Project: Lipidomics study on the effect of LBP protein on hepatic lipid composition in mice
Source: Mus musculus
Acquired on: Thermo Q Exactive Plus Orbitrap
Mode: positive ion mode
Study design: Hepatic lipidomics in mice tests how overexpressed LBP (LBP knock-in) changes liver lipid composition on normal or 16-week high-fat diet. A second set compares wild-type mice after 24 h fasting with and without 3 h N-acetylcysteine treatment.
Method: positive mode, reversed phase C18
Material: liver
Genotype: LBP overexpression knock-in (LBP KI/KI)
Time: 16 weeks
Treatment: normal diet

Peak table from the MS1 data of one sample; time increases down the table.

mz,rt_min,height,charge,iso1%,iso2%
285.2068,17.18,2.2e5,-,-,-
284.2956,17.18,2.0e5,-,-,-
271.1912,17.18,1.9e5,-,-,-
201.1130,17.18,1.5e5,-,-,-
265.2533,17.18,1.4e5,-,-,-
209.6937,17.21,1.7e6,-,-,-
279.1603,17.21,1.5e6,-,-,-
209.7001,17.21,1.2e6,-,-,-
1650.4818,17.21,1.1e6,1,145,76
885.7339,17.21,1.0e6,-,-,-
209.9445,17.21,9.7e5,-,-,-
355.2856,17.21,7.9e5,-,-,-
942.8504,17.21,7.5e5,1,77,-
1678.5062,17.21,7.2e5,1,63,-
921.7920,17.21,6.6e5,-,-,-
1676.4973,17.21,6.5e5,-,-,-
267.1963,17.21,6.4e5,-,-,-
328.3220,17.21,6.3e5,-,-,-
216.1976,17.21,5.7e5,-,-,-
293.2121,17.21,5.3e5,-,-,-
313.2384,17.21,5.2e5,-,-,-
764.5772,17.21,5.1e5,1,59,-
1717.5288,17.21,4.7e5,-,-,-
365.1068,17.21,4.5e5,-,-,-
628.5546,17.21,3.8e5,-,-,-
353.2698,17.21,3.5e5,-,-,-
242.1215,17.21,2.4e5,-,-,-
328.2578,17.21,2.2e5,-,-,-
424.3647,17.21,2.0e5,-,-,-
369.2647,17.21,1.9e5,-,-,-
253.1806,17.21,1.6e5,-,-,-
587.5457,17.21,1.6e5,-,-,-
229.1085,17.21,1.4e5,-,-,-
297.2069,17.21,1.4e5,-,-,-
239.2014,17.21,1.2e5,-,-,-
796.7419,17.23,7.8e5,-,-,-
980.8667,17.23,6.6e5,-,-,-
281.2485,17.23,6.5e5,-,-,-
944.8673,17.23,4.2e5,1,65,-
354.3378,17.23,2.6e5,-,-,-
526.4334,17.23,2.6e5,-,-,-
390.3227,17.23,2.5e5,-,-,-
327.2177,17.23,2.1e5,-,-,-
312.2538,17.23,2.0e5,-,-,-
210.1345,17.23,1.9e5,-,-,-
601.5253,17.23,1.9e5,-,-,-
316.2855,17.23,1.8e5,-,-,-
317.1458,17.23,1.8e5,-,-,-
207.1387,17.23,1.6e5,-,-,-
233.2271,17.23,1.3e5,-,-,-
886.8293,17.25,8.8e5,1,71,34
331.1615,17.25,1.9e5,-,-,-
323.2228,17.25,1.5e5,-,-,-
227.2013,17.25,1.4e5,-,-,-
299.2592,17.27,5.4e5,-,-,-
309.2070,17.27,3.9e5,-,-,-
536.1675,17.27,1.9e5,-,-,-
209.1542,17.27,1.4e5,-,-,-
277.2173,17.30,8.3e5,-,-,-
610.1870,17.37,1.2e6,-,-,-
271.2276,17.37,1.2e6,-,-,-
342.3100,17.37,1.1e6,-,-,-
518.4074,17.43,8.6e5,-,-,-
314.2783,17.43,4.5e5,-,-,-
1702.5929,17.45,1.3e6,1,76,-
355.2855,17.45,7.4e5,-,-,-
944.8677,17.45,6.9e5,-,-,-
328.3220,17.45,5.4e5,-,-,-
263.2380,17.45,5.0e5,-,-,-
1678.5195,17.45,4.1e5,-,-,-
259.1550,17.45,3.0e5,-,-,-
245.2272,17.45,2.9e5,-,-,-
836.8102,17.47,1.6e6,-,-,-
216.9523,17.47,1.3e6,-,-,-
229.1443,17.47,8.8e5,-,-,-
384.3355,17.47,8.0e5,-,-,-
1732.5631,17.47,7.2e5,1,140,103
946.8787,17.47,4.0e5,-,-,-
589.5582,17.47,3.9e5,-,-,-
392.2889,17.47,2.5e5,-,-,-
231.1234,17.47,2.4e5,-,-,-
265.2169,17.47,1.7e5,-,-,-
855.7452,17.49,1.5e6,1,46,-
227.1285,17.49,3.6e5,-,-,-
291.1962,17.49,3.2e5,-,-,-
298.2468,17.49,2.9e5,-,-,-
600.5229,17.49,2.8e5,-,-,-
983.8864,17.49,2.6e5,-,-,-
614.5743,17.49,2.2e5,-,-,-
536.1676,17.49,2.0e5,-,-,-
516.4280,17.49,2.0e5,-,-,-
283.2275,17.49,2.0e5,-,-,-
243.1599,17.49,1.3e5,-,-,-
612.5589,17.52,5.3e5,-,-,-
223.1700,17.52,2.3e5,-,-,-
546.4021,17.52,2.0e5,-,-,-
274.2748,17.54,6.1e5,-,-,-
286.2387,17.54,5.8e5,-,-,-
488.3966,17.54,3.6e5,-,-,-
279.0945,17.55,1.2e6,-,-,-
663.4572,17.55,7.6e5,-,-,-
342.3095,17.58,1.5e6,-,-,-
864.8086,17.58,1.1e6,-,-,-
1715.6039,17.60,1.7e6,-,-,-
220.9580,17.60,1.2e6,-,-,-
256.2643,17.60,9.2e5,-,-,-
339.2906,17.62,8.2e5,-,-,-
217.1080,17.62,7.6e5,-,-,-
1721.5671,17.64,1.1e6,-,-,-
593.5529,17.68,1.2e6,-,-,-
1763.6097,17.68,9.3e5,-,-,-
916.8716,17.68,7.8e5,1,66,-
227.1287,17.68,4.4e5,-,-,-
1757.6546,17.68,4.2e5,-,-,-
270.2154,17.68,2.6e5,-,-,-
341.2699,17.68,2.0e5,-,-,-
295.9576,17.68,1.5e5,-,-,-
890.8571,17.70,1.7e6,1,58,-
864.8421,17.70,1.4e6,-,-,-
314.2695,17.70,4.0e5,-,-,-
211.1336,17.70,2.0e5,-,-,-
801.6967,17.70,2.0e5,-,-,-
356.2892,17.70,1.6e5,-,-,-
874.7383,17.72,3.4e5,-,-,-
765.5804,17.72,2.4e5,-,-,-
856.8168,17.72,2.4e5,-,-,-
380.2152,17.72,2.0e5,-,-,-
1746.5776,17.72,1.9e5,-,-,-
751.5659,17.72,1.8e5,-,-,-
311.1271,17.72,1.7e5,-,-,-
233.1908,17.72,1.3e5,-,-,-
228.2331,17.72,1.1e5,-,-,-
384.3356,17.75,8.6e5,-,-,-
546.4022,17.75,2.3e5,-,-,-
629.5572,17.75,2.0e5,-,-,-
328.2486,17.75,1.4e5,-,-,-
986.9144,17.77,1.2e6,-,-,-
988.9217,17.77,4.7e5,-,-,-
875.7939,17.77,3.9e5,-,-,-
438.3809,17.77,2.9e5,-,-,-
299.2228,17.77,2.4e5,-,-,-
490.3761,17.77,2.3e5,-,-,-
610.5439,17.77,1.5e5,-,-,-
237.1494,17.77,1.3e5,-,-,-
1743.6366,17.79,1.2e6,1,93,-
1776.6222,17.79,9.7e5,1,140,68
1771.6631,17.79,9.3e5,1,127,74
981.8101,17.79,8.8e5,1,71,-
823.7624,17.79,6.0e5,-,-,-
309.2071,17.79,5.5e5,-,-,-
868.8277,17.79,4.8e5,-,-,-
971.7808,17.79,4.3e5,-,-,-
228.4521,17.79,4.2e5,-,-,-
257.1756,17.79,3.8e5,-,-,-
243.1237,17.79,3.7e5,-,-,-
503.4157,17.79,3.0e5,-,-,-
205.0868,17.79,2.9e5,-,-,-
401.3427,17.79,2.8e5,-,-,-
213.1130,17.79,2.5e5,-,-,-
225.1129,17.79,2.5e5,-,-,-
329.2334,17.79,2.4e5,-,-,-
330.3014,17.79,2.3e5,-,-,-
496.4231,17.79,2.3e5,-,-,-
249.2222,17.79,2.1e5,-,-,-
294.1497,17.79,1.9e5,-,-,-
329.0062,17.79,1.9e5,-,-,-
213.4548,17.79,1.9e5,-,-,-
388.2556,17.79,1.9e5,-,-,-
239.1287,17.79,1.9e5,-,-,-
268.1998,17.79,1.8e5,-,-,-
301.5476,17.81,1.3e6,-,-,-
628.5542,17.81,5.8e5,-,-,-
482.4073,17.81,4.6e5,-,-,-
686.2048,17.81,4.4e5,-,-,-
283.2642,17.81,4.0e5,-,-,-
600.5229,17.81,3.3e5,-,-,-
383.3185,17.81,3.3e5,-,-,-
460.3649,17.81,3.1e5,-,-,-
316.2856,17.81,3.0e5,-,-,-
519.4108,17.81,2.9e5,-,-,-
556.4441,17.81,2.9e5,-,-,-
373.2963,17.81,2.7e5,-,-,-
759.2258,17.81,2.6e5,-,-,-
269.2485,17.81,2.5e5,-,-,-
265.1807,17.81,2.5e5,-,-,-
264.2412,17.81,2.5e5,-,-,-
265.2172,17.83,2.6e5,-,-,-
399.3273,17.83,2.4e5,-,-,-
255.1599,17.83,2.2e5,-,-,-
516.4280,17.83,2.2e5,-,-,-
302.3064,17.83,2.0e5,-,-,-
328.2584,17.83,2.0e5,-,-,-
397.3116,17.83,2.0e5,-,-,-
530.4429,17.83,1.7e5,-,-,-
254.2486,17.83,1.1e5,-,-,-
871.7757,17.85,2.4e5,-,-,-
231.1237,17.85,2.4e5,-,-,-
290.1608,17.85,1.8e5,-,-,-
239.2015,17.85,1.4e5,-,-,-
928.8422,17.88,7.3e5,-,-,-
